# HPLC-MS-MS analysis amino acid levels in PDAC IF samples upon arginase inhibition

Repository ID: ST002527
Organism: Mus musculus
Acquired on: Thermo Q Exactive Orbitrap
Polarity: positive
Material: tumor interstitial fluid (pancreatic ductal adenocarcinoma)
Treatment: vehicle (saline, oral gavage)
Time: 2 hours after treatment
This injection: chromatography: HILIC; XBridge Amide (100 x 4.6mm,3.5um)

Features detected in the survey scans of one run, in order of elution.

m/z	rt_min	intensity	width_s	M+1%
178.1433	7.16	6.3e4	14	-
418.2045	7.16	6.1e4	7	-
246.7837	7.16	5.5e4	24	-
168.1228	7.16	5.0e4	29	-
168.0653	7.16	4.7e4	11	-
101.1072	7.16	4.7e4	13	-
339.1321	7.19	7.1e5	7	9
139.1245	7.19	5.6e5	21	-
100.0755	7.19	2.0e5	39	-
228.1955	7.19	1.6e5	26	-
91.1067	7.19	1.4e5	20	-
139.1369	7.19	1.4e5	7	-
152.9747	7.19	1.1e5	13	-
279.1334	7.19	1.1e5	10	-
168.9486	7.19	1.1e5	13	-
332.1460	7.19	1.1e5	7	-
368.1809	7.19	8.8e4	8	-
293.0778	7.19	8.6e4	8	-
412.1398	7.19	8.1e4	13	-
276.9634	7.19	7.2e4	6	-
239.0077	7.19	7.0e4	6	-
208.0744	7.19	6.9e4	13	-
375.0975	7.19	6.0e4	16	-
240.1438	7.19	5.9e4	8	-
157.0968	7.19	5.1e4	23	-
225.1887	7.19	5.0e4	33	-
73.0759	7.19	4.9e4	33	-
143.0814	7.19	4.5e4	29	-
186.1119	7.19	4.5e4	14	-
156.1130	7.19	4.4e4	14	-
374.1929	7.21	4.6e5	14	19
134.1173	7.21	4.5e5	4	-
132.1085	7.21	3.3e5	14	-
146.1174	7.21	3.1e5	10	-
139.1262	7.21	2.1e5	21	-
223.0338	7.21	2.0e5	8	-
260.9896	7.21	1.9e5	8	-
245.0157	7.21	1.4e5	7	-
132.1201	7.21	1.3e5	13	-
127.0156	7.21	7.0e4	8	-
98.9840	7.21	6.5e4	6	-
154.8802	7.21	4.7e4	17	-
230.8097	7.21	4.1e4	23	-
303.0363	7.23	7.1e5	20	11
287.0625	7.23	4.7e5	17	-
317.2176	7.23	2.9e5	10	13
259.1648	7.23	2.1e5	10	-
273.0479	7.23	1.5e5	13	-
238.1546	7.23	8.9e4	6	-
200.1642	7.23	7.7e4	31	-
497.4780	7.23	7.3e4	33	-
264.1953	7.23	7.2e4	7	-
227.2224	7.23	6.8e4	27	-
172.1328	7.23	6.4e4	13	-
89.1072	7.23	5.8e4	21	-
127.1229	7.23	5.8e4	31	-
160.0965	7.23	5.7e4	31	-
376.9684	7.23	5.4e4	10	-
137.9482	7.23	5.4e4	27	-
360.9946	7.23	5.3e4	13	-
436.2527	7.23	5.1e4	17	-
363.0475	7.23	5.0e4	13	-
300.2009	7.23	4.1e4	26	-
148.0599	7.23	3.0e4	10	-
158.1649	7.26	6.6e5	24	9
230.1383	7.26	4.8e5	7	-
124.0869	7.26	3.8e5	31	-
331.9878	7.26	2.7e5	14	63
88.0756	7.26	2.6e5	187	-
301.1517	7.26	1.7e5	14	-
470.3689	7.26	1.3e5	9	-
318.1905	7.26	1.3e5	14	-
212.1277	7.26	1.2e5	14	-
127.0864	7.26	9.5e4	138	-
172.0966	7.26	8.6e4	20	-
129.0657	7.26	8.2e4	58	-
154.2152	7.26	7.0e4	24	-
198.2087	7.26	6.5e4	20	-
214.8359	7.26	5.9e4	16	-
485.1897	7.26	5.9e4	9	-
169.0969	7.26	5.0e4	30	-
266.0744	7.28	4.9e5	10	9
104.0704	7.28	3.2e5	42	-
60.0639	7.28	1.9e5	29	-
132.1537	7.28	1.5e5	23	-
131.3959	7.28	1.4e5	13	-
116.1069	7.28	1.3e5	28	-
159.0274	7.28	9.8e4	20	-
187.0364	7.28	9.1e4	14	-
240.1211	7.28	8.2e4	14	-
219.1358	7.28	6.9e4	6	-
208.1329	7.28	4.9e4	16	-
192.2305	7.28	3.9e4	16	-
162.1121	7.28	3.2e4	9	-
187.0572	7.31	1.8e5	10	-
340.1018	7.31	1.6e5	10	-
334.2217	7.31	1.5e5	9	-
473.2634	7.31	1.4e5	14	-
203.0316	7.31	1.3e5	7	-
182.1019	7.31	1.0e5	9	-
139.1383	7.31	9.7e4	13	-
139.1032	7.31	8.2e4	11	-
243.0601	7.31	7.2e4	6	-
139.1299	7.31	6.5e4	18	-
203.2325	7.31	4.3e4	10	-
102.0661	7.31	3.2e4	9	-
381.2100	7.33	4.2e5	14	-
246.1331	7.33	1.8e5	10	-
148.0965	7.33	1.8e5	14	-
139.1767	7.33	1.5e5	14	-
139.1008	7.33	1.5e5	18	-
137.1121	7.33	1.3e5	21	-
216.2259	7.33	1.1e5	17	-
84.0807	7.33	9.3e4	143	-
256.0941	7.33	8.7e4	10	-
419.1575	7.33	8.1e4	9	-
147.1619	7.33	8.0e4	23	-
172.1191	7.33	7.9e4	24	-
243.1092	7.33	7.4e4	13	-
138.0913	7.33	5.2e4	16	-
215.1386	7.33	4.5e4	27	-
160.1806	7.33	3.7e4	13	-
307.1216	7.35	4.6e5	14	18
139.1137	7.35	4.5e5	20	-
139.1144	7.35	4.4e5	7	-
138.1218	7.35	3.4e5	11	-
276.1801	7.35	3.2e5	10	16
140.1251	7.35	2.7e5	13	-
213.9340	7.35	1.4e5	21	-
278.1131	7.35	1.1e5	18	-
274.1644	7.35	1.1e5	9	-
139.1312	7.35	9.4e4	14	-
114.0549	7.35	6.8e4	45	-
74.0866	7.35	6.5e4	9	-
215.9311	7.35	6.1e4	11	-
195.0985	7.35	5.8e4	14	-
316.0690	7.35	5.1e4	6	-
88.1119	7.35	5.1e4	33	-
69.0699	7.35	4.9e4	9	-
83.0628	7.35	4.9e4	9	-
115.0631	7.35	4.0e4	17	-
183.0827	7.38	7.2e5	9	-
192.0394	7.38	6.7e5	10	6
176.0656	7.38	4.8e5	11	-
319.0102	7.38	3.4e5	20	-
215.0304	7.38	2.4e5	9	-
208.0133	7.38	2.3e5	10	-
91.1131	7.38	1.0e5	30	-
122.9243	7.38	9.9e4	21	-
300.0951	7.38	9.0e4	9	-
138.3593	7.38	8.8e4	6	-
341.0664	7.38	8.5e4	16	-
237.0866	7.38	6.2e4	7	-
123.9406	7.38	6.1e4	17	-
181.0363	7.38	6.1e4	9	-
353.0734	7.38	5.6e4	6	-
226.0727	7.38	5.4e4	30	-
379.0220	7.38	4.8e4	7	-
274.0424	7.38	4.8e4	6	-
132.1436	7.38	4.6e4	14	-
321.0083	7.38	4.5e4	14	-
357.0451	7.38	4.0e4	6	-
199.0387	7.40	6.5e5	31	7
206.0770	7.40	4.0e5	51	-
98.9186	7.40	3.2e5	41	-
112.1120	7.40	2.0e5	27	-
260.0527	7.40	1.5e5	10	-
218.0332	7.40	1.4e5	36	-
198.9739	7.40	1.4e5	8	-
158.0121	7.40	1.2e5	36	-
155.0102	7.40	1.2e5	7	-
262.1358	7.40	9.9e4	10	-
221.0917	7.40	8.5e4	9	-
303.2018	7.40	7.9e4	6	-
99.0916	7.40	7.0e4	26	-
163.1326	7.40	5.2e4	37	-
147.1126	7.40	4.9e4	14	-
226.0474	7.40	4.9e4	13	-
254.9604	7.40	4.4e4	6	-
93.0649	7.40	4.2e4	46	-
350.0275	7.40	4.2e4	6	-
115.0865	7.42	5.0e5	16	-
80.9478	7.42	4.8e5	44	-
214.9478	7.42	2.4e5	9	-
192.1016	7.42	1.2e5	8	-
204.0865	7.42	1.2e5	20	-
230.9217	7.42	1.1e5	11	-
98.9748	7.42	8.6e4	20	-
204.2200	7.42	7.5e4	31	-
82.0262	7.42	7.0e4	29	-
158.9959	7.42	6.5e4	46	-
159.1488	7.42	6.4e4	11	-
116.8907	7.42	6.4e4	43	-
90.9765	7.42	5.2e4	20	-
185.0918	7.42	4.8e4	17	-
89.0708	7.42	3.6e4	10	-
186.0757	7.42	3.4e4	9	-
158.1172	7.45	4.9e5	10	-
81.9877	7.45	2.1e5	50	-
82.9448	7.45	1.6e5	44	-
284.0983	7.45	1.5e5	11	-
216.1703	7.45	1.4e5	9	-
188.1754	7.45	1.4e5	21	-
210.2665	7.45	1.2e5	17	-
223.2727	7.45	1.1e5	17	-
246.2301	7.45	8.2e4	30	-
340.9920	7.45	6.4e4	17	-
106.9504	7.45	6.3e4	14	-
184.1805	7.45	6.2e4	43	-
398.1626	7.45	4.9e4	9	-
128.9533	7.45	4.7e4	10	-
325.0181	7.45	4.0e4	8	-
195.1124	7.45	3.5e4	13	-
119.0832	7.47	5.2e5	6	-
194.0219	7.47	4.1e5	10	-
190.1546	7.47	2.0e5	10	-
317.0479	7.47	1.1e5	10	-
224.0875	7.47	1.1e5	33	-
171.1125	7.47	9.4e4	16	-
273.9681	7.47	8.8e4	13	-
194.1018	7.47	6.9e4	9	-
139.9144	7.47	6.8e4	37	-
180.9869	7.47	6.2e4	23	-
289.0524	7.47	6.0e4	9	-
123.0914	7.47	4.5e4	39	-
114.8926	7.50	3.7e5	41	-
151.0576	7.50	1.3e5	10	-
107.0652	7.50	1.0e5	10	-
172.8514	7.50	6.6e4	38	-
254.0302	7.50	4.0e4	7	-
200.0355	7.52	7.0e5	11	-
209.9957	7.52	6.0e5	10	-
118.1302	7.52	5.5e5	9	-
231.9834	7.52	4.4e5	11	-
118.0795	7.52	4.3e5	10	-
162.0757	7.52	3.5e5	11	-
157.0712	7.52	3.3e5	10	-
155.0747	7.52	2.8e5	10	-
255.1840	7.52	1.8e5	10	-
140.0442	7.52	1.7e5	11	-
295.0657	7.52	1.2e5	9	-
254.0397	7.52	1.2e5	10	-
139.0176	7.52	1.2e5	31	-
291.9953	7.52	1.2e5	11	-
276.0217	7.52	1.1e5	9	-
106.0455	7.52	1.0e5	85	-
182.0254	7.52	8.0e4	23	-
157.0642	7.52	7.9e4	10	-
233.9814	7.52	7.3e4	7	-
258.1695	7.52	7.2e4	10	-
248.0259	7.52	7.2e4	10	-
316.9192	7.52	6.4e4	14	-
111.0589	7.52	4.6e4	10	-
149.0707	7.52	4.6e4	16	-
409.1818	7.52	3.9e4	19	-
199.0008	7.54	5.1e5	34	-
177.1367	7.54	4.6e5	13	-
362.3114	7.54	4.6e5	6	-
320.3010	7.54	4.1e5	7	-
146.0186	7.54	3.6e5	23	-
199.9987	7.54	2.9e5	50	-
263.2437	7.54	2.7e5	7	-
257.0802	7.54	2.4e5	9	-
260.0438	7.54	2.2e5	31	-
225.9695	7.54	2.1e5	10	-
245.1491	7.54	1.8e5	21	-
157.0783	7.54	1.4e5	11	-
191.1498	7.54	1.3e5	7	-
364.2442	7.54	1.1e5	7	-
238.0621	7.54	9.9e4	13	-
166.0542	7.54	9.5e4	29	-
311.0340	7.54	8.4e4	10	-
218.0078	7.54	7.9e4	9	-
176.0579	7.54	7.9e4	10	-
289.9417	7.54	7.1e4	11	-
232.0483	7.54	7.0e4	10	-
298.0122	7.54	7.0e4	9	-
313.9861	7.54	6.5e4	11	-
214.0003	7.54	6.0e4	7	-
270.0075	7.54	5.1e4	7	-
219.0172	7.54	4.3e4	24	-
165.0132	7.54	4.0e4	14	-
237.9784	7.57	6.8e5	26	-
118.6857	7.57	6.1e5	9	-
117.4904	7.57	5.9e5	10	-
202.1545	7.57	5.0e5	11	-
278.9552	7.57	5.0e5	21	-
183.0611	7.57	4.9e5	37	-
222.0708	7.57	4.2e5	9	-
196.9519	7.57	3.6e5	24	-
138.9381	7.57	3.5e5	24	-
216.0538	7.57	3.4e5	9	-
184.0451	7.57	3.1e5	34	-
166.0510	7.57	2.5e5	29	-
94.9295	7.57	2.5e5	14	-
294.9286	7.57	2.4e5	21	-
298.0567	7.57	2.4e5	7	-
78.9555	7.57	2.4e5	16	-
185.0209	7.57	2.1e5	49	-
238.0447	7.57	2.1e5	7	-
200.9963	7.57	2.0e5	34	-
182.0575	7.57	1.8e5	7	-
157.0391	7.57	1.4e5	10	-
284.9717	7.57	1.2e5	16	-
181.0944	7.57	1.2e5	9	-
276.0748	7.57	1.1e5	9	-
166.1070	7.57	1.0e5	10	-
300.9456	7.57	1.0e5	17	-
177.2323	7.57	1.0e5	9	-
247.0034	7.57	1.0e5	21	-
376.9310	7.57	9.5e4	14	-
220.9410	7.57	9.5e4	21	-
176.8750	7.57	8.9e4	17	-
244.1107	7.57	7.8e4	7	-
122.9451	7.57	7.7e4	17	-
296.9268	7.57	7.1e4	18	-
80.9930	7.57	6.0e4	56	-
268.9981	7.57	5.6e4	14	-
323.0389	7.57	5.4e4	20	-
300.1199	7.57	5.3e4	9	-
161.9924	7.57	5.1e4	24	-
75.0552	7.57	4.8e4	34	-
168.1225	7.57	4.5e4	11	-
240.0151	7.57	3.5e4	11	-
118.1002	7.59	5.1e5	7	-
118.0702	7.59	4.5e5	6	-
118.0422	7.59	4.3e5	13	-
186.9950	7.59	3.9e5	20	-
118.6882	7.59	2.2e5	13	-
61.0286	7.59	2.0e5	129	-
160.9011	7.59	1.8e5	23	-
314.0306	7.59	1.4e5	10	-
144.9272	7.59	1.4e5	13	-
104.6026	7.59	1.2e5	10	-
239.9767	7.59	9.1e4	20	-
176.1652	7.59	8.0e4	10	-
344.9832	7.59	5.3e4	14	-
84.0573	7.59	4.9e4	20	-
245.0419	7.59	4.9e4	27	-
280.0962	7.59	4.7e4	11	-
218.9428	7.61	6.3e5	21	-
118.1315	7.61	3.8e5	14	-
180.9780	7.61	3.0e5	24	-
117.4886	7.61	2.5e5	14	-
104.1175	7.61	2.1e5	19	-
176.1486	7.61	1.9e5	11	-
240.1087	7.61	1.8e5	13	-
222.1828	7.61	1.5e5	10	-
234.9166	7.61	1.5e5	20	-
259.0596	7.61	8.6e4	33	-
208.0746	7.61	7.2e4	27	-
84.0443	7.61	6.2e4	41	-
240.9991	7.61	6.0e4	18	-
252.9715	7.61	4.5e4	19	-
186.0427	7.61	4.5e4	36	-
254.9105	7.61	3.4e4	7	-
247.2010	7.64	2.7e5	10	-
262.9814	7.64	2.0e5	21	-
321.2012	7.64	2.0e5	10	-
104.1353	7.64	1.4e5	7	-
324.0813	7.64	1.4e5	10	-
126.0546	7.64	1.2e5	97	-
207.9977	7.64	9.5e4	7	-
360.9570	7.64	9.2e4	11	-
339.0166	7.64	6.6e4	27	-
205.4862	7.64	5.6e4	7	-
152.0703	7.64	5.6e4	27	-
202.7725	7.64	5.5e4	7	-
208.1620	7.64	5.4e4	224	-
225.0715	7.66	4.0e5	36	-
104.1007	7.66	2.8e5	7	-
206.0271	7.66	1.5e5	27	-
252.0458	7.69	4.5e5	6	-
104.0691	7.69	3.5e5	4	-
236.0717	7.69	3.4e5	7	-
189.9873	7.69	3.4e5	9	-
127.0757	7.69	2.5e5	9	-
183.0051	7.69	2.4e5	10	-
205.9610	7.69	2.0e5	9	-
205.1204	7.69	1.9e5	7	-
240.0650	7.69	1.8e5	30	-
223.0579	7.69	1.7e5	33	-
268.0196	7.69	1.6e5	9	-
167.0314	7.69	1.5e5	9	-
308.1073	7.69	1.5e5	7	-
189.0865	7.69	1.4e5	10	-
103.6140	7.69	1.4e5	7	-
233.1342	7.69	1.2e5	7	-
124.0239	7.69	1.1e5	30	-
269.0439	7.69	1.0e5	7	-
257.9925	7.69	8.4e4	7	-
103.9950	7.69	8.1e4	13	-
297.9904	7.69	7.5e4	24	-
227.0691	7.69	7.3e4	34	-
365.1558	7.69	7.2e4	14	-
188.1279	7.69	7.1e4	30	-
211.0685	7.69	6.7e4	9	-
216.2258	7.69	6.3e4	6	-
141.0048	7.69	6.1e4	7	-
343.1165	7.69	5.1e4	9	-
